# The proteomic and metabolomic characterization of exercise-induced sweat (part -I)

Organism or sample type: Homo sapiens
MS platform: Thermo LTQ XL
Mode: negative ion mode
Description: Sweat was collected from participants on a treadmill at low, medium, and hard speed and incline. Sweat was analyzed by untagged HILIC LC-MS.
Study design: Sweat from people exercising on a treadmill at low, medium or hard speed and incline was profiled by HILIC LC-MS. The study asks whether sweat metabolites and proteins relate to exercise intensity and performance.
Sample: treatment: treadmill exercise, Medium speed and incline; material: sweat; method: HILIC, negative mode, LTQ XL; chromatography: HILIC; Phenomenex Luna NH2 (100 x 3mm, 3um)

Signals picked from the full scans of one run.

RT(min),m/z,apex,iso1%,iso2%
0.13,186.809,3.3e4,-,-
0.13,129.056,3.6e4,-,-
0.14,128.960,3.6e4,-,-
0.15,193.055,2.5e4,-,-
0.19,137.010,2.1e4,-,-
0.24,186.799,3.1e4,-,-
0.27,129.056,3.0e4,-,-
0.29,193.055,2.5e4,-,-
0.36,186.814,3.1e4,-,-
0.37,129.056,2.8e4,-,-
0.41,128.960,3.8e4,-,-
0.45,137.010,2.9e4,-,-
0.46,186.800,3.6e4,-,-
0.48,128.960,3.9e4,-,-
0.50,186.790,2.6e4,-,-
0.52,129.056,2.2e4,-,-
0.53,100.961,4.0e4,-,-
0.55,337.206,1.2e5,-,-
0.55,381.233,5.6e4,-,-
0.55,321.211,5.4e4,-,-
0.56,309.175,9.8e5,17,-
0.56,293.180,4.9e5,12,-
0.56,353.201,3.0e5,-,-
0.56,397.228,1.3e5,-,-
0.57,265.149,4.3e6,13,-
0.57,267.142,1.4e5,-,-
0.57,187.042,1.8e6,6,-
0.57,186.046,4.6e5,-,-
0.57,441.252,4.6e4,-,-
0.58,186.808,4.0e4,-,-
0.60,138.020,4.6e4,-,-
0.60,339.199,6.8e4,-,-
0.61,325.185,1.9e5,-,-
0.61,311.169,3.4e5,18,-
0.61,297.154,2.3e5,-,-
0.62,186.784,2.4e4,-,-
0.62,391.235,1.8e5,-,-
0.62,257.070,5.5e4,-,-
0.62,363.204,6.4e4,-,-
0.63,184.073,1.1e5,-,-
0.63,335.171,7.6e4,-,-
0.64,112.986,1.0e6,-,-
0.64,158.992,4.9e4,-,-
0.65,201.113,5.3e4,-,-
0.65,187.099,5.1e4,-,-
0.66,134.866,1.0e5,-,-
0.66,223.799,9.4e4,-,-
0.66,132.869,8.6e4,-,-
0.66,221.801,4.0e4,-,-
0.66,110.976,1.6e5,-,-
0.66,179.058,4.1e4,-,-
0.67,115.004,6.6e4,-,-
0.68,124.985,8.0e4,-,-
0.68,107.994,6.4e4,-,-
0.68,241.899,3.0e4,-,-
0.69,146.967,2.1e5,-,-
0.69,137.010,2.4e4,-,-
0.73,128.960,4.5e4,-,-
0.73,133.993,4.0e4,-,-
0.74,137.025,3.7e4,-,-
0.74,193.055,2.3e4,-,-
0.76,186.808,3.3e4,-,-
0.77,173.010,2.6e4,-,-
0.78,137.036,1.2e6,-,-
0.78,272.944,5.1e4,-,-
0.79,138.039,8.9e4,-,-
0.79,216.963,7.2e4,-,-
0.79,218.960,7.1e4,-,-
0.79,270.947,4.2e4,-,-
0.79,186.781,2.7e4,-,-
0.81,173.009,2.9e4,-,-
0.84,124.925,7.4e4,-,-
0.84,186.812,2.5e4,-,-
0.85,137.025,8.2e4,-,-
0.85,126.923,7.8e4,-,-
0.85,103.004,7.8e4,-,-
0.85,226.997,3.9e4,-,-
0.87,157.015,6.1e5,7,-
0.87,113.025,3.8e5,-,-
0.87,131.035,2.0e5,-,-
0.87,247.041,5.4e4,-,-
0.88,117.056,3.0e5,-,-
0.88,129.056,3.0e5,-,-
0.89,128.960,4.1e4,-,-
0.90,163.062,3.2e4,-,-
0.90,199.038,4.4e4,-,-
0.91,257.070,1.2e5,-,-
0.91,149.057,7.4e4,-,-
0.91,193.054,5.9e4,-,-
0.91,135.031,4.9e4,-,-
0.91,115.041,4.2e5,-,-
0.91,209.067,8.0e4,-,-
0.92,106.042,2.9e5,-,-
0.92,193.084,7.5e4,-,-
0.92,100.961,7.5e4,-,-
0.92,171.067,5.2e4,-,-
0.93,183.055,4.0e4,-,-
0.93,117.020,3.7e6,4,1
0.95,188.046,7.3e4,-,-
1.01,103.041,1.6e5,-,-
1.03,137.009,2.4e4,-,-
1.06,128.960,3.8e4,-,-
1.06,202.109,3.3e4,-,-
1.08,186.799,2.9e4,-,-
1.11,205.024,6.1e4,-,-
1.12,128.960,2.7e4,-,-
1.13,137.036,7.3e6,6,-
1.13,183.042,8.4e5,7,-
1.16,187.043,1.6e6,9,-
1.16,186.046,3.9e5,-,-
1.16,173.013,4.1e5,-,-
1.16,175.010,1.3e5,-,-
1.16,188.093,1.0e5,-,-
1.16,247.042,9.6e4,-,-
1.17,221.013,1.3e5,-,-
1.19,227.068,3.9e5,-,-
1.19,117.020,7.9e4,-,-
1.19,195.812,1.6e5,-,-
1.20,197.809,3.1e5,-,-
1.21,135.031,1.2e7,4,-
1.21,186.794,8.2e4,-,-
1.21,179.057,5.5e6,7,-
1.22,187.043,1.6e6,-,-
1.23,186.046,3.6e5,-,-
1.25,133.015,9.3e4,-,-
1.26,126.005,8.7e4,-,-
1.28,125.002,2.8e6,-,-
1.29,126.999,1.0e6,-,-
1.36,106.923,4.9e4,-,-
1.38,164.013,3.0e4,-,-
1.38,107.994,3.7e4,-,-
1.38,354.988,3.4e4,-,-
1.39,175.010,3.7e4,-,-
1.39,407.989,3.9e4,-,-
1.40,173.013,1.3e5,-,-
1.40,215.033,1.2e5,-,-
1.40,117.020,6.5e4,-,-
1.40,303.980,4.9e4,-,-
1.40,217.030,3.5e4,-,-
1.41,126.981,6.6e4,-,-
1.41,164.013,6.5e4,-,-
1.41,132.031,4.7e4,-,-
1.42,409.986,5.2e4,-,-
1.42,462.991,3.8e4,-,-
1.43,125.947,1.2e5,-,-
1.43,356.983,4.5e4,-,-
1.44,127.944,4.3e4,-,-
1.44,107.995,3.2e4,-,-
1.44,140.976,4.4e5,-,-
1.44,123.950,1.0e5,-,-
1.44,301.983,6.5e4,-,-
1.45,142.974,4.0e5,-,-
1.45,144.971,1.5e5,-,-
1.45,195.977,9.0e4,-,-
1.45,193.980,7.8e4,-,-
1.45,354.986,6.9e4,-,-
1.45,106.923,5.7e4,-,-
1.45,197.974,4.6e4,-,-
1.45,407.991,4.4e4,-,-
1.45,108.920,4.7e4,-,-
1.46,132.031,4.3e4,-,-
1.46,175.010,3.0e4,-,-
1.46,248.081,5.1e4,-,-
1.47,249.037,2.5e4,-,-
1.48,128.036,3.7e5,-,-
1.48,247.042,5.9e4,-,-
1.48,231.032,5.3e4,-,-
1.48,241.120,4.6e4,-,-
1.48,133.015,5.2e5,-,-
1.48,179.056,3.2e4,-,-
1.49,115.004,4.0e4,-,-
1.50,186.046,6.5e4,-,-
1.51,187.043,2.6e5,-,-
1.53,186.814,3.1e4,-,-
1.55,160.062,6.8e4,-,-
1.57,100.961,4.2e4,-,-
1.60,183.042,5.6e4,-,-
1.60,186.804,3.4e4,-,-
1.62,129.056,3.0e4,-,-
1.65,263.081,7.2e4,-,-
1.66,265.078,4.5e4,-,-
1.67,227.104,2.2e5,-,-
1.67,128.960,2.7e4,-,-
1.71,247.041,3.5e4,-,-
1.73,100.961,3.9e4,-,-
1.75,175.025,1.9e5,-,-
1.78,129.056,2.8e4,-,-
1.80,186.803,4.0e4,-,-
1.80,128.960,3.3e4,-,-
1.80,247.041,3.2e4,-,-
1.81,257.070,4.9e4,-,-
1.82,257.073,4.2e4,-,-
1.82,247.043,3.5e4,-,-
1.85,247.042,4.6e4,-,-
1.92,186.803,3.2e4,-,-
1.93,257.070,4.1e4,-,-
1.97,129.056,2.6e4,-,-
1.98,146.046,2.7e4,-,-
1.98,186.823,2.6e4,-,-
2.00,128.960,3.4e4,-,-
2.02,129.056,3.3e4,-,-
2.03,137.010,2.7e4,-,-
2.05,145.015,5.8e4,-,-
2.06,247.042,4.1e4,-,-
2.06,133.015,3.7e4,-,-
2.09,105.020,4.6e4,-,-
2.14,129.056,2.8e4,-,-
2.16,186.816,3.3e4,-,-
2.21,129.057,3.4e4,-,-
2.22,137.010,3.1e4,-,-
2.23,128.960,3.3e4,-,-
2.28,124.008,1.4e5,-,-
2.28,186.795,2.5e4,-,-
2.30,129.056,2.7e4,-,-
2.35,247.042,3.9e4,-,-
2.37,128.960,3.5e4,-,-
2.39,129.057,2.8e4,-,-
2.42,146.046,1.4e5,-,-
2.44,247.041,3.1e4,-,-
2.44,186.817,3.4e4,-,-
2.46,128.960,2.6e4,-,-
2.49,128.960,3.2e4,-,-
2.52,146.048,2.6e4,-,-
2.54,247.041,2.8e4,-,-
2.56,199.073,4.5e4,-,-
2.58,129.056,3.2e4,-,-
2.58,137.010,2.6e4,-,-
2.59,186.811,3.1e4,-,-
2.62,167.022,7.7e4,-,-
2.62,129.056,3.2e4,-,-
2.68,247.041,2.6e4,-,-
2.69,128.960,4.0e4,-,-
2.72,129.056,2.9e4,-,-
2.80,186.806,3.3e4,-,-
2.83,186.803,3.5e4,-,-
2.84,249.038,4.5e4,-,-
2.84,193.055,4.0e4,-,-
2.86,247.042,9.7e4,-,-
2.86,257.070,8.1e4,-,-
2.92,340.107,7.8e4,-,-
2.94,279.061,9.5e4,-,-
2.95,129.057,2.6e4,-,-
2.96,130.040,1.7e5,-,-
2.97,257.079,8.1e5,10,-
2.97,196.024,6.8e4,-,-
2.99,134.050,6.9e4,-,-
3.00,128.036,2.7e7,5,-
3.00,174.041,1.0e6,10,-
3.02,100.962,6.4e4,-,-
3.02,164.013,1.1e5,-,-
3.04,133.015,2.4e4,-,-
3.05,129.056,3.0e4,-,-
3.08,229.083,2.6e4,-,-
3.10,128.960,2.8e4,-,-
3.11,247.042,8.9e4,-,-
3.11,186.815,3.3e4,-,-
3.11,249.038,3.6e4,-,-
3.12,137.105,2.9e4,-,-
3.14,193.054,3.7e4,-,-
3.16,100.962,3.7e4,-,-
3.17,186.801,3.4e4,-,-
3.17,129.056,3.8e4,-,-
3.24,193.054,2.4e4,-,-
3.30,247.041,2.6e4,-,-
3.30,186.825,3.1e4,-,-
3.35,129.039,3.0e4,-,-
3.35,186.807,2.8e4,-,-
3.36,128.960,3.4e4,-,-
3.38,257.069,6.0e4,-,-
3.44,247.042,8.3e4,-,-
3.45,154.058,1.0e5,-,-
3.46,257.071,1.1e5,-,-
3.46,193.054,5.4e4,-,-
3.55,186.807,2.7e4,-,-
3.56,129.056,3.5e4,-,-
3.70,100.961,3.9e4,-,-
3.72,257.070,9.6e4,-,-
3.72,186.809,2.8e4,-,-
3.73,193.054,5.0e4,-,-
3.79,129.056,3.1e4,-,-
3.80,186.814,2.7e4,-,-
3.81,118.931,2.7e4,-,-
3.93,137.036,4.3e4,-,-
3.94,296.883,1.6e5,-,-
3.94,118.931,2.9e4,-,-
3.95,129.963,9.6e4,-,-
3.96,215.068,5.2e4,-,-
3.97,128.960,4.0e6,-,-
3.97,380.844,5.5e4,-,-
3.97,118.931,3.8e4,-,-
3.97,212.922,3.3e5,-,-
3.99,298.881,3.3e4,-,-
4.00,130.959,3.0e5,-,-
4.02,118.931,3.8e4,-,-
4.02,186.812,2.9e4,-,-
4.05,129.056,3.3e4,-,-
4.06,214.919,5.4e4,-,-
4.06,380.846,4.6e4,-,-
4.12,129.057,5.1e4,-,-
4.15,380.844,3.7e4,-,-
4.17,118.931,3.6e4,-,-
4.19,129.056,2.6e4,-,-
4.22,186.817,3.0e4,-,-
4.24,129.056,3.1e4,-,-
4.25,137.037,3.3e4,-,-
4.25,118.931,2.7e4,-,-
4.26,274.056,5.7e4,-,-
4.32,186.798,2.8e4,-,-
4.37,137.036,3.0e4,-,-
4.40,257.069,2.5e4,-,-
4.42,129.964,2.4e4,-,-
4.46,137.036,3.5e4,-,-
4.48,274.054,2.9e4,-,-
4.49,129.056,2.8e4,-,-
4.59,196.948,3.7e4,-,-
4.60,129.056,2.8e4,-,-
4.63,137.010,2.6e4,-,-
4.65,128.036,5.8e4,-,-
4.65,186.807,4.0e4,-,-
4.66,317.952,4.5e4,-,-
4.67,112.986,1.4e7,2,-
4.68,157.012,8.6e4,-,-
4.69,520.911,1.2e5,-,-
4.69,186.807,3.9e4,-,-
4.70,180.974,2.0e6,4,-
4.70,384.936,3.2e5,-,-
4.70,114.990,1.1e5,-,-
4.70,248.961,1.3e6,5,-
4.70,316.949,6.9e5,-,-
4.70,452.923,2.0e5,-,-
4.71,186.821,3.6e4,-,-
4.72,128.036,3.4e4,-,-
4.74,186.808,3.7e4,-,-
4.77,112.974,4.6e4,-,-
4.85,128.036,3.6e4,-,-
4.90,112.997,3.3e4,-,-
4.91,128.036,3.1e4,-,-
4.96,186.817,3.3e4,-,-
5.02,384.937,2.2e4,-,-
5.03,128.036,4.7e4,-,-
5.10,129.056,2.7e4,-,-
5.13,128.036,3.3e4,-,-
5.14,157.012,3.1e4,-,-
5.14,128.960,1.1e5,-,-
5.22,129.056,3.3e4,-,-
5.25,186.811,2.6e4,-,-
5.30,257.070,3.4e4,-,-
5.31,186.808,3.5e4,-,-
5.33,128.036,4.2e4,-,-
5.35,257.070,2.5e4,-,-
5.37,129.056,3.2e4,-,-
5.37,128.036,4.1e4,-,-
5.41,113.990,2.5e4,-,-
5.41,121.030,2.1e4,-,-
5.42,129.056,3.2e4,-,-
5.47,113.990,2.4e4,-,-
5.47,186.805,2.8e4,-,-
5.47,121.030,2.5e4,-,-
5.48,128.036,2.9e4,-,-
5.48,137.010,2.5e4,-,-
5.49,123.062,1.1e5,-,-
5.50,118.051,2.3e5,-,-
5.50,193.055,6.3e4,-,-
5.52,257.071,1.1e5,-,-
5.52,248.961,2.6e4,-,-
5.55,129.056,2.9e4,-,-
5.57,128.036,4.4e4,-,-
5.58,113.989,2.1e4,-,-
5.68,186.820,2.4e4,-,-
5.70,186.790,2.8e4,-,-
5.75,128.036,3.7e4,-,-
5.76,121.030,2.3e4,-,-
5.79,172.023,1.6e5,-,-
5.80,104.036,2.3e6,-,-
5.80,231.061,5.5e4,-,-
5.81,150.042,3.8e4,-,-
5.81,105.039,8.0e4,-,-
5.81,257.071,4.2e4,-,-
5.82,131.047,1.9e5,-,-
5.82,166.015,2.6e4,-,-
5.83,199.034,3.2e4,-,-
5.84,108.043,2.4e5,-,-
5.86,145.063,3.9e4,-,-
5.88,121.030,2.3e4,-,-
5.94,193.054,2.8e4,-,-
5.94,180.974,4.1e4,-,-
5.95,257.070,5.7e4,-,-
5.96,129.056,4.1e4,-,-
5.97,137.010,2.6e4,-,-
5.98,121.030,2.8e4,-,-
5.99,248.961,3.3e4,-,-
6.05,186.793,2.8e4,-,-
6.09,108.042,2.3e4,-,-
6.11,128.036,2.9e4,-,-
6.14,121.030,2.8e4,-,-
6.15,186.823,3.0e4,-,-
6.18,123.062,3.0e4,-,-
6.20,180.974,2.3e4,-,-
6.21,128.036,3.3e4,-,-
6.23,166.015,2.7e4,-,-
